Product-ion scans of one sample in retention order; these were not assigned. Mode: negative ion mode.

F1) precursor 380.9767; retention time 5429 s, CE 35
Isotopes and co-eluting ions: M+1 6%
113.0091:10 119.1366:8 168.9285:28 217.0294:7 230.9386:16 267.2798:8 277.0866:8 295.2945:9 321.2646:9 335.1743:11 337.3864:12 339.4034:12 349.3109:46 363.3142:100

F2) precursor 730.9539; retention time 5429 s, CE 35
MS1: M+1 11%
269.0682:31 281.2330:100 331.1022:35 380.8801:89 382.8276:30 431.2179:60 530.9762:75 645.1644:26 669.1483:26 683.4365:27 684.6741:42 689.3904:26 712.2596:29 713.6829:58

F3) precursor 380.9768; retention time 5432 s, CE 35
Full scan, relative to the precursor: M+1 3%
118.9849:41 169.0283:82 181.1367:57 231.2186:76 249.1501:22 253.1953:36 256.0808:27 291.0054:24 295.0673:26 320.7338:24 339.2402:28 349.0879:60 362.3617:81 363.3683:100

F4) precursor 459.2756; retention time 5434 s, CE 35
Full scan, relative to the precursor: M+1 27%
145.0347:100 163.1491:5 415.2894:9 423.4873:2 441.2999:7 443.3578:8 452.8543:2

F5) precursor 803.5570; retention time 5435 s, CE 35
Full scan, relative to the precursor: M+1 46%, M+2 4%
743.4793:100

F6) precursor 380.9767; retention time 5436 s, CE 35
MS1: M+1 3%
118.9867:38 168.8317:28 181.1125:23 199.2165:20 231.0824:24 319.3315:16 323.0602:9 334.1952:16 334.9754:11 336.7445:20 345.3021:18 353.0782:9 362.3386:31 363.3194:100

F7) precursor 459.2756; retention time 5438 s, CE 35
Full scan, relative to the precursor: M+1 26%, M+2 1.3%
145.0596:100 162.9572:8 205.1475:4 311.2548:4 313.2919:17 327.3008:2 339.3166:2 392.8947:2 399.2271:2 412.9417:2 415.4488:8 431.2263:2 441.2444:10 443.4425:7

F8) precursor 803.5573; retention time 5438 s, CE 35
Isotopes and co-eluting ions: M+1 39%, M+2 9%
743.4819:100 757.5565:2 785.5122:6

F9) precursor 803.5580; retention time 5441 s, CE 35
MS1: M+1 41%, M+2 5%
742.9625:12 743.6047:100 757.2204:3 784.8703:4 785.6434:2

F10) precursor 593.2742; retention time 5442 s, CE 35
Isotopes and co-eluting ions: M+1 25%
223.0987:17 240.9649:49 277.3029:30 284.2159:16 299.0562:70 315.1311:100 333.2591:13 339.3087:7 472.9996:8 501.4292:10 549.3085:11 551.1202:9 575.4427:27 577.4371:17

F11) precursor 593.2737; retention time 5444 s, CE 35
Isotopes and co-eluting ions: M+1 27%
223.0392:34 241.0322:48 284.0899:18 298.9873:100 315.1257:79 461.3387:11 473.1408:14 493.1732:10 531.7621:12 547.5936:11 549.1672:25 575.2596:34 576.9302:10 577.6269:12

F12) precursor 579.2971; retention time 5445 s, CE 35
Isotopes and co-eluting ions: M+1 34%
343.2829:2 415.2554:3 433.3512:100 463.8051:2 493.2713:2 517.9786:2 521.4771:3 533.3297:3 535.0674:8 542.4625:4 560.6827:7 561.3692:13 562.3204:3

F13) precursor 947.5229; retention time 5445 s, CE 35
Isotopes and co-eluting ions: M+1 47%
342.8840:28 577.1824:65 743.7285:100 761.4963:50 798.8727:58 811.5561:46 825.3414:36 859.2766:26 882.8821:60 900.6260:36 901.6039:26 903.7843:83 907.1619:65 917.5212:44

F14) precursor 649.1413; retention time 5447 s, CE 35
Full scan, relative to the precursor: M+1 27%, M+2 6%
602.7764:2 605.1358:100 631.5020:3

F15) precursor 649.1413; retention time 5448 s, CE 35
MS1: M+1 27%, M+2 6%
301.1224:5 547.6169:5 573.4413:8 580.5883:7 585.2151:10 587.7484:11 603.5995:12 605.5157:30 606.2015:100 608.9671:10 612.8226:5 614.7226:9 631.3106:35 632.0578:13

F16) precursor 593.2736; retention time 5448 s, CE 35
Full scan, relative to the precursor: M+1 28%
223.0262:13 241.0235:47 284.0342:9 299.1241:56 315.1222:100 333.2363:11 473.2873:14 539.4506:11 549.5874:12 554.2471:11 556.3931:9 557.4410:10 574.8475:20 575.6725:35

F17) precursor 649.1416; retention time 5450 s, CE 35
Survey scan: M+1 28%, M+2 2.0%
479.4233:3 603.1992:7 604.5479:5 605.1688:100 630.5057:3 631.5309:12 639.5240:2

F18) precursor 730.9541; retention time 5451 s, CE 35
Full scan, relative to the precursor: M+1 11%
280.9843:70 330.9394:100 381.0122:27 432.0787:33 481.0939:80 551.2050:30 638.5745:35 684.1652:95 685.0088:51 686.9306:29 694.2775:29 709.9987:25 712.8946:50 713.7238:65

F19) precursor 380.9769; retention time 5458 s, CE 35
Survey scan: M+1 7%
118.9335:20 181.1456:22 231.0562:19 285.0497:12 297.2401:12 309.3470:10 319.1643:31 331.3994:10 333.3550:10 336.3585:19 350.9940:11 362.2329:24 363.3665:100 365.1451:18

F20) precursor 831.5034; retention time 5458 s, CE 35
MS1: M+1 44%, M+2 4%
240.9838:11 255.3016:31 296.9954:16 391.3325:45 413.2814:9 553.3341:100 571.3204:15 575.3594:18 630.9747:6 770.5026:6 771.3779:21 787.6112:6 811.2934:11 812.9360:5

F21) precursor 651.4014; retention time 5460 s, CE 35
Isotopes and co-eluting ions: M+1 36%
215.1952:100 255.2163:72 315.1796:3 435.0331:4 453.2234:32 553.7630:3 563.1737:3 591.0126:3 591.6940:3 597.4550:4 605.2206:3 607.3067:15 615.2217:4 633.5486:13

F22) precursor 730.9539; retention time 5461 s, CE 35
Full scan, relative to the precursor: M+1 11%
269.1340:27 280.9595:94 331.0857:59 368.9670:41 381.0686:78 494.1177:41 580.7902:25 581.4814:20 613.4330:30 643.4368:25 666.4871:100 684.2372:62 712.8210:73 715.2656:21

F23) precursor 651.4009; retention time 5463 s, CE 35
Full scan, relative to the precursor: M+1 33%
215.1208:100 395.2542:7 413.1487:4 453.3752:34 523.7319:2 583.3138:3 605.0920:4 607.3188:6 610.5150:2 631.0684:6 633.4306:8 636.3380:4

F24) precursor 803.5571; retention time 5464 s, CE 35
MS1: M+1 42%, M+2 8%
714.1773:2 725.1187:2 743.3832:100 756.9190:4 782.9483:2 784.1237:3 785.4125:3

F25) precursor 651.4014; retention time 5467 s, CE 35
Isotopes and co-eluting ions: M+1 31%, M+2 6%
215.0752:100 255.2957:78 300.2135:2 394.9534:3 453.4002:37 593.2304:3 604.8569:4 606.1957:3 607.2303:10 609.2576:3 613.0535:3 632.3998:3 633.7031:7 636.4190:3

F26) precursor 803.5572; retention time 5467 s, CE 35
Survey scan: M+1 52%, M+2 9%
553.2928:2 743.4487:100 757.5576:2 759.6037:3

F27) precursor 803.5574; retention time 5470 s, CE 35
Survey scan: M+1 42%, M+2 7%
255.2777:2 501.9111:2 732.8420:3 743.3343:100 744.0281:4 759.6127:5 785.0889:4 785.8593:2

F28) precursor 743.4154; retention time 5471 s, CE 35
255.3079:7 277.2486:5 279.2956:13 413.4300:3 415.3376:3 483.2853:7 507.2985:100 665.1498:5

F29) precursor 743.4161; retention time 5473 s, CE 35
249.1226:2 253.1768:3 255.2406:7 277.3008:7 415.2795:3 483.3848:3 507.2324:100 665.0927:7 707.5666:3 724.4268:3

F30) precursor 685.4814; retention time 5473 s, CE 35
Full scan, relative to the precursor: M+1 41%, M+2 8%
255.3177:25 279.3107:100 280.3482:30 423.2380:6 424.2852:4 668.1986:3

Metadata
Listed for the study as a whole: Petroselinum crispum, blank sample
Instrument: LTQ-FT (Thermo Fisher Scientific)
Sample: tissue: shoot; cultivar: Paramount; treatment: greenhouse grown, 15N labeled
Project: LC-MS analysis of parsley
